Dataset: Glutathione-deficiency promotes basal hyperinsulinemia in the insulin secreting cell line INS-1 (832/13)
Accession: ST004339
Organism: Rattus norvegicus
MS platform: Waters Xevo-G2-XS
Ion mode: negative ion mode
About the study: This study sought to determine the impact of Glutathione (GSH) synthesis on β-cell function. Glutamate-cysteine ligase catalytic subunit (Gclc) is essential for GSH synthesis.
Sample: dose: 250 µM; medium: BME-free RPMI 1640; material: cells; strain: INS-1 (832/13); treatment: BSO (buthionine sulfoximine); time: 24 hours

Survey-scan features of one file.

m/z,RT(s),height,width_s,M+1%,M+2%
221.028,5,7.4e3,3,-,-
254.905,6,2.2e4,3,-,-
256.958,8,4.5e4,10,-,-
234.923,9,1.0e4,6,-,-
256.962,9,4.5e4,5,-,-
267.063,10,6.2e3,2,-,-
254.908,11,2.1e4,2,-,-
278.941,11,8.5e3,5,-,-
265.149,11,1.1e4,2,-,-
221.031,11,6.8e3,8,-,-
267.067,11,6.2e3,2,-,-
501.134,12,5.2e3,6,32,-
235.077,12,5.1e3,3,-,-
305.082,13,9.3e3,3,23,-
267.063,13,7.2e3,3,-,-
248.970,14,1.8e4,2,-,-
267.067,14,7.2e3,3,-,-
278.941,15,8.4e3,14,-,-
173.957,16,6.2e3,12,-,-
248.973,16,1.8e4,2,-,-
221.028,16,6.4e3,3,-,-
254.905,16,2.0e4,19,-,-
234.923,18,1.1e4,12,-,-
258.958,19,5.1e3,3,-,-
256.962,19,4.3e4,3,-,-
221.031,20,6.5e3,7,-,-
498.929,21,8.4e3,2,-,-
398.936,21,7.1e4,2,6,5
361.103,21,6.9e3,2,-,-
375.119,21,6.0e3,3,-,-
98.948,21,1.3e4,2,-,-
433.140,21,9.1e3,2,-,-
231.032,22,2.8e4,1,-,-
441.203,22,9.7e3,1,29,-
428.206,22,6.7e3,2,34,-
317.140,22,5.4e3,2,-,-
203.001,23,1.5e4,2,10,-
168.988,23,9.4e3,2,-,-
347.314,23,4.6e4,1,-,-
324.973,23,3.4e4,1,-,-
369.326,23,2.8e4,1,-,-
433.214,23,1.9e4,2,27,-
226.018,23,6.1e4,2,-,-
377.069,23,3.8e4,2,16,6
349.240,23,3.4e4,2,15,-
377.270,23,1.6e4,2,20,-
147.043,23,1.2e4,1,-,-
375.256,23,1.1e4,2,27,-
224.055,23,9.8e3,2,-,-
201.022,23,8.9e3,2,12,-
363.256,23,8.3e3,2,-,-
477.289,23,6.6e3,3,-,-
485.221,23,5.7e3,2,27,-
238.072,23,5.6e3,1,-,-
321.209,24,7.1e4,1,-,-
307.195,24,6.5e4,1,13,-
227.001,24,6.1e4,2,-,-
107.049,24,4.9e4,2,7,-
187.255,24,4.8e4,1,-,-
222.076,24,2.8e4,1,-,-
351.221,24,2.5e4,1,-,-
335.225,24,1.9e4,2,15,-
421.432,24,1.9e4,1,-,-
462.203,24,5.2e3,1,-,-
661.439,24,3.5e4,1,42,-
323.191,24,3.0e4,1,21,-
404.217,24,1.5e4,2,29,-
437.307,24,6.9e3,2,-,-
79.956,24,5.8e3,2,-,-
265.443,24,4.6e4,1,-,-
96.959,24,3.0e4,1,-,-
533.289,24,2.2e4,2,-,-
547.306,24,1.8e4,1,-,-
550.280,24,1.3e4,2,30,-
383.235,24,1.2e4,2,-,-
505.293,24,9.3e3,2,34,-
449.294,24,8.6e3,2,-,-
953.601,24,7.4e3,1,-,-
269.139,24,6.2e3,1,-,-
452.312,24,5.3e3,2,-,-
423.280,25,5.4e4,1,-,-
367.227,25,5.3e4,3,17,-
441.219,25,1.7e4,2,-,-
328.990,25,1.6e4,2,-,-
969.556,25,1.3e4,1,-,-
961.579,25,1.1e4,1,60,-
371.058,25,5.3e3,2,-,-
541.269,25,3.2e4,2,-,-
555.285,25,2.4e4,1,32,-
183.006,25,2.1e4,1,-,-
439.271,25,1.7e4,2,22,-
254.908,25,1.5e4,3,-,-
558.261,25,1.4e4,2,31,-
453.288,25,1.3e4,1,-,-
223.100,25,1.3e4,2,-,-
513.274,25,1.0e4,2,28,-
253.084,25,7.2e3,2,-,-
209.084,25,6.3e4,2,8,-
479.283,25,2.4e4,2,30,-
411.243,25,2.0e4,1,22,8
